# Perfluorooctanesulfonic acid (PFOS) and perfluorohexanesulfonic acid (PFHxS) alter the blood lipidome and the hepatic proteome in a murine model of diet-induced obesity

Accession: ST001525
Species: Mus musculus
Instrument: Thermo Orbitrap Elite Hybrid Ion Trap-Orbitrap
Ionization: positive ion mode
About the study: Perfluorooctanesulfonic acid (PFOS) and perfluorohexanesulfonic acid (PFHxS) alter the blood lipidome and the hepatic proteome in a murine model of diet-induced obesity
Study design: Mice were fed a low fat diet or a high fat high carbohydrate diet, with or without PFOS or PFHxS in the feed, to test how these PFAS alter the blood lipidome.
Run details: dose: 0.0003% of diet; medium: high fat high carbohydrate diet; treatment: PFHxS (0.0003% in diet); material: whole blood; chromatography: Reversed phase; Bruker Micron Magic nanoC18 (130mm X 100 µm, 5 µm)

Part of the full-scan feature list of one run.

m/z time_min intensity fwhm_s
1152.281 41.34 4.3e3 23
487.360 41.34 4.3e3 24
720.588 41.34 4.2e3 17
1077.261 41.34 4.1e3 26
369.990 41.34 4.1e3 23
926.267 41.34 4.1e3 23
605.136 41.34 3.9e3 21
929.224 41.34 3.5e3 21
857.184 41.34 3.3e3 23
400.005 41.34 3.3e3 23
467.101 41.34 3.3e3 24
419.038 41.34 3.3e3 21
529.138 41.34 3.2e3 26
808.584 41.34 3.1e3 23
853.248 41.34 3.0e3 24
595.583 41.34 3.0e3 23
787.108 41.34 3.0e3 23
570.545 41.34 2.8e3 24
711.146 41.34 2.3e3 24
774.598 41.34 2.2e3 14
415.357 41.34 2.1e3 21
619.438 41.34 2.1e3 15
913.192 41.34 2.0e3 14
383.065 41.34 1.3e3 32
799.181 41.41 1.4e4 24
561.110 41.41 1.1e4 21
405.222 41.41 9.2e3 14
855.204 41.41 8.6e3 21
608.987 41.41 7.7e3 26
382.045 41.41 6.9e3 24
1000.286 41.41 6.7e3 23
725.162 41.41 6.4e3 24
711.111 41.41 4.5e3 24
908.237 41.41 4.2e3 23
580.122 41.41 3.8e3 20
683.006 41.41 3.4e3 23
1023.238 41.41 3.3e3 32
471.097 41.41 3.3e3 21
402.988 41.41 3.2e3 31
710.148 41.41 3.0e3 23
1097.258 41.41 2.9e3 24
460.987 41.41 2.9e3 30
531.385 41.41 2.8e3 39
593.596 41.41 2.5e3 24
535.005 41.41 2.3e3 33
363.021 41.41 2.1e3 26
575.412 41.41 1.9e3 20
783.165 41.41 1.7e3 22
1025.215 41.41 1.7e3 34
603.156 41.41 1.6e3 26
785.129 41.41 1.6e3 32
458.083 41.41 1.5e3 15
384.987 41.41 1.5e3 30
906.257 41.41 1.5e3 25
911.236 41.41 1.5e3 15
1155.278 41.41 1.3e3 30
429.440 41.41 1.3e3 20
401.021 41.48 1.5e4 23
409.115 41.48 1.1e4 18
628.193 41.48 8.9e3 16
702.211 41.48 4.8e3 23
395.063 41.48 4.2e3 18
397.117 41.48 4.2e3 23
433.047 41.48 3.7e3 23
383.331 41.48 3.2e3 26
383.102 41.48 3.1e3 26
409.383 41.48 3.0e3 23
355.473 41.48 2.6e3 40
355.428 41.48 2.2e3 27
420.030 41.48 2.2e3 24
354.608 41.48 2.2e3 29
354.704 41.48 2.1e3 27
355.565 41.48 1.9e3 33
355.449 41.48 1.9e3 23
354.627 41.48 1.9e3 29
581.084 41.48 1.7e3 23
354.714 41.48 1.7e3 21
427.074 41.48 1.5e3 38
458.971 41.48 1.3e3 75
667.175 41.52 1.7e4 16
579.104 41.52 1.7e4 23
651.143 41.52 1.5e4 21
595.136 41.52 1.5e4 17
593.156 41.52 1.5e4 16
554.175 41.52 9.1e3 16
521.116 41.52 8.5e3 20
653.123 41.52 7.8e3 24
475.039 41.52 7.2e3 23
565.052 41.52 7.0e3 26
491.035 41.52 5.3e3 21
639.070 41.52 5.0e3 26
443.104 41.52 5.0e3 24
820.208 41.52 4.5e3 20
536.164 41.52 4.4e3 23
375.102 41.52 4.4e3 29
354.807 41.52 3.6e3 20
713.090 41.52 3.5e3 30
496.201 41.52 3.5e3 16
1043.265 41.52 3.4e3 32
728.142 41.52 3.2e3 27
355.490 41.52 3.1e3 15
354.620 41.52 3.0e3 9
389.112 41.52 2.7e3 30
355.343 41.52 2.6e3 27
654.142 41.52 2.5e3 29
876.179 41.52 2.5e3 30
582.102 41.52 2.4e3 9
354.792 41.52 2.4e3 32
354.745 41.52 2.4e3 31
778.228 41.52 2.4e3 26
355.440 41.52 2.4e3 27
355.444 41.52 2.4e3 33
507.065 41.52 2.3e3 42
531.101 41.52 2.2e3 26
354.595 41.52 2.2e3 9
354.769 41.52 2.2e3 27
435.079 41.52 2.1e3 26
355.518 41.52 2.1e3 35
411.133 41.52 2.0e3 29
508.102 41.52 1.9e3 26
427.924 41.52 1.8e3 15
411.096 41.52 1.8e3 20
394.405 41.52 1.7e3 26
471.136 41.52 1.7e3 23
370.085 41.52 1.6e3 54
354.759 41.52 1.6e3 32
766.423 41.52 1.6e3 24
355.548 41.52 1.5e3 53
355.350 41.52 1.5e3 78
1225.299 41.52 1.4e3 30
545.116 41.52 1.4e3 18
1192.301 41.52 1.4e3 60
355.606 41.52 1.3e3 56
356.335 41.52 1.3e3 29
355.616 41.52 1.2e3 15
354.193 41.58 4.0e3 15
436.173 41.58 2.9e3 11
355.419 41.58 2.2e3 27
354.685 41.58 2.1e3 24
1024.237 41.58 1.9e3 32
355.576 41.61 2.0e3 15
355.500 41.61 1.9e3 23
561.396 41.61 1.9e3 9
355.466 41.61 1.7e3 37
473.344 41.63 2.8e3 17
355.597 41.63 2.7e3 19
354.610 41.63 2.7e3 13
354.543 41.63 2.3e3 32
355.380 41.63 2.2e3 15
517.370 41.63 1.8e3 13
355.388 41.63 1.6e3 37
355.559 41.63 1.6e3 36
581.241 41.67 1.6e4 9
525.179 41.67 6.8e3 12
385.293 41.67 3.9e3 9
354.750 41.67 2.4e3 38
355.436 41.67 2.1e3 56
354.738 41.67 2.0e3 37
354.764 41.67 1.7e3 57
354.590 41.67 1.4e3 46
463.948 41.67 9.8e2 30
803.159 41.67 8.5e2 41
517.049 41.67 8.5e2 12
709.344 41.73 1.5e3 9
773.076 41.81 7.8e2 30
468.144 41.85 4.4e3 13
453.140 41.85 1.9e3 21
355.530 41.85 1.5e3 23
374.102 41.89 5.0e3 36
487.109 41.89 1.1e3 11
1409.363 41.89 8.3e2 30
399.309 41.94 3.9e3 16
411.172 41.94 2.5e3 16
575.411 41.94 1.7e3 13
1265.323 41.94 1.1e3 52
577.089 41.94 1.1e3 37
570.191 41.94 1.0e3 22
853.249 41.94 9.8e2 20
619.438 41.94 9.1e2 15
492.035 41.94 8.7e2 30
1337.343 41.94 8.4e2 55
354.593 41.99 1.4e3 24
596.154 41.99 1.2e3 9
458.083 41.99 1.1e3 23
595.584 41.99 1.0e3 20
443.031 41.99 1.0e3 24
523.114 41.99 8.9e2 30
913.193 41.99 8.5e2 32
812.615 41.99 7.8e2 21
367.336 42.01 9.9e2 34
355.453 42.07 1.7e3 54
429.686 42.07 8.8e2 19
471.135 42.07 7.6e2 17
667.175 42.11 1.0e4 20
354.192 42.11 4.1e3 22
434.087 42.11 3.8e3 17
354.804 42.11 3.4e3 23
411.097 42.11 2.1e3 17
427.923 42.11 2.1e3 20
428.737 42.11 1.4e3 13
772.078 42.11 1.0e3 13
467.101 42.11 9.1e2 13
354.573 42.14 2.2e3 12
439.203 42.14 2.0e3 37
453.218 42.14 1.2e3 52
539.541 42.14 7.9e2 9
425.289 42.18 1.6e4 9
356.397 42.25 8.1e2 12
354.476 42.25 8.1e2 15
428.740 42.29 1.3e3 9
684.007 42.29 1.1e3 15
428.543 42.29 1.0e3 17
355.635 42.29 8.2e2 14
355.561 42.35 1.1e3 18
354.678 42.39 3.8e3 11
355.483 42.39 3.2e3 38
354.704 42.39 2.9e3 42
355.539 42.39 2.1e3 36
355.422 42.39 1.9e3 38
355.382 42.39 1.9e3 64
390.112 42.39 1.7e3 11
354.536 42.39 1.7e3 15
428.606 42.39 1.5e3 44
355.738 42.39 1.5e3 21
361.031 42.39 1.2e3 31
355.687 42.39 1.2e3 25
429.790 42.39 1.2e3 22
355.773 42.39 1.1e3 28
429.473 42.39 9.7e2 15
1228.298 42.39 9.0e2 34
354.661 42.43 2.4e3 73
354.750 42.43 2.4e3 23
355.370 42.43 2.2e3 23
355.507 42.43 1.9e3 39
414.064 42.43 1.9e3 15
355.727 42.43 9.7e2 11
360.066 42.47 4.8e3 47
355.431 42.47 3.1e3 37
354.580 42.47 2.5e3 38
354.671 42.47 2.2e3 6
354.710 42.47 2.1e3 73
354.721 42.47 1.6e3 59
355.617 42.47 1.1e3 42
429.612 42.47 1.0e3 13
715.089 42.47 9.0e2 23
428.584 42.47 7.6e2 15
355.386 42.50 3.1e3 15
354.694 42.50 3.0e3 26
354.759 42.50 1.9e3 25
354.601 42.50 1.7e3 32
355.437 42.50 1.6e3 18
355.585 42.50 1.5e3 21
354.588 42.50 1.3e3 63
356.404 42.50 1.2e3 16
745.190 42.50 1.1e3 18
355.493 42.53 3.1e3 30
354.733 42.53 2.7e3 23
355.551 42.53 2.7e3 29
354.791 42.53 2.5e3 22
355.353 42.53 2.3e3 22
355.578 42.53 2.3e3 27
355.478 42.53 2.0e3 55
354.554 42.53 1.5e3 25
355.660 42.53 1.4e3 30
354.570 42.53 1.3e3 18
355.335 42.58 6.8e3 13
355.504 42.58 6.3e3 29
355.600 42.58 5.9e3 21
354.806 42.58 5.5e3 32
355.544 42.58 5.5e3 14
355.470 42.58 5.1e3 28
354.646 42.58 4.8e3 18
354.545 42.58 4.5e3 21
355.348 42.58 3.8e3 14
355.330 42.58 3.7e3 28
355.318 42.58 3.6e3 23
355.407 42.58 3.5e3 13
354.685 42.58 3.3e3 17
354.798 42.58 3.2e3 32
354.740 42.58 3.1e3 22
354.675 42.58 3.1e3 33
523.132 42.58 3.0e3 21
355.376 42.58 3.0e3 36
354.774 42.58 3.0e3 37
354.768 42.58 2.9e3 42
354.604 42.58 2.9e3 36
354.634 42.58 2.8e3 26
354.728 42.58 2.8e3 18
354.562 42.58 2.7e3 25
370.241 42.58 2.7e3 26
355.568 42.58 2.6e3 32
354.595 42.58 2.6e3 26
354.716 42.58 2.4e3 30
1024.237 42.58 2.2e3 21
355.631 42.58 2.2e3 9
354.584 42.58 2.1e3 23
450.115 42.58 1.7e3 40
384.950 42.58 1.6e3 21
428.727 42.58 1.4e3 26
356.477 42.58 1.2e3 23
354.194 42.64 7.1e3 25
355.533 42.64 5.2e3 28
354.610 42.64 4.2e3 25
354.614 42.64 4.1e3 29
354.682 42.64 3.5e3 19
355.442 42.64 3.3e3 47
427.925 42.64 3.0e3 37
355.523 42.64 2.7e3 133
355.562 42.64 2.5e3 35
355.528 42.64 2.4e3 29
354.784 42.64 2.0e3 21
354.620 42.64 1.8e3 54
355.639 42.64 1.7e3 50
428.574 42.64 1.6e3 28
355.623 42.64 1.3e3 43
1024.217 42.64 1.2e3 82
507.107 42.71 3.0e3 33
355.498 42.71 2.8e3 46
498.118 42.71 2.4e3 27
354.746 42.71 1.8e3 30
429.526 42.71 1.6e3 25
785.145 42.71 1.5e3 39
429.445 42.71 1.5e3 29
789.107 42.71 1.0e3 21
409.383 42.78 1.5e3 23
429.562 42.78 1.4e3 29
370.085 42.85 2.7e3 46
411.097 42.85 1.8e3 29
728.161 42.85 1.6e3 37
458.083 42.85 1.3e3 52
545.401 42.85 1.2e3 18
399.039 42.85 1.1e3 26
428.526 42.93 1.5e3 33
715.087 42.93 1.1e3 35
623.076 42.93 9.5e2 20
428.704 42.98 1.3e3 38
1150.322 43.02 1.2e3 16
365.114 43.05 5.0e3 16
355.334 43.05 4.2e3 16
413.325 43.05 3.2e3 13
355.321 43.05 2.0e3 25
354.593 43.05 1.5e3 19
910.235 43.05 1.1e3 27
457.350 43.13 2.3e3 50
429.516 43.13 2.2e3 44
704.191 43.13 1.9e3 13
355.391 43.13 1.9e3 27
430.440 43.13 1.7e3 16
429.451 43.13 1.7e3 26
428.564 43.13 1.6e3 71
567.050 43.13 1.6e3 16
577.089 43.13 1.6e3 44
705.190 43.13 1.5e3 29
671.151 43.13 1.4e3 29
595.583 43.13 1.4e3 35
802.161 43.13 1.4e3 15
429.606 43.13 1.2e3 57
669.153 43.16 3.6e3 13
502.141 43.16 2.8e3 13
428.455 43.16 1.9e3 17
428.481 43.16 1.9e3 50
786.163 43.16 1.7e3 13
470.117 43.16 1.7e3 25
798.215 43.16 1.5e3 33
1265.321 43.16 1.5e3 19
1169.274 43.16 1.2e3 16
401.021 43.36 1.8e4 162
760.199 43.36 1.5e4 20
758.568 43.36 1.3e4 20
639.627 43.36 1.2e4 16
369.351 43.36 1.2e4 20
374.102 43.36 1.0e4 11
469.117 43.36 9.5e3 27
760.584 43.36 8.8e3 16
565.565 43.36 8.3e3 12
449.096 43.36 7.7e3 33
852.247 43.36 6.8e3 20
746.604 43.36 6.5e3 16
786.599 43.36 5.6e3 12
354.682 43.36 5.5e3 48
619.096 43.36 5.3e3 54
549.057 43.36 4.6e3 60
354.347 43.36 4.5e3 20
429.647 43.36 4.5e3 21
679.154 43.36 4.4e3 12
354.336 43.36 4.2e3 16
545.115 43.36 4.0e3 12
582.101 43.36 3.9e3 59
1004.509 43.36 3.8e3 31
536.164 43.36 3.8e3 16
354.653 43.36 3.8e3 23
859.202 43.36 3.8e3 16
821.208 43.36 3.7e3 14
429.600 43.36 3.7e3 34
420.031 43.36 3.6e3 21
507.064 43.36 3.6e3 37
399.039 43.36 3.4e3 18
429.556 43.36 3.4e3 58
385.117 43.36 3.4e3 68
914.192 43.36 3.4e3 14
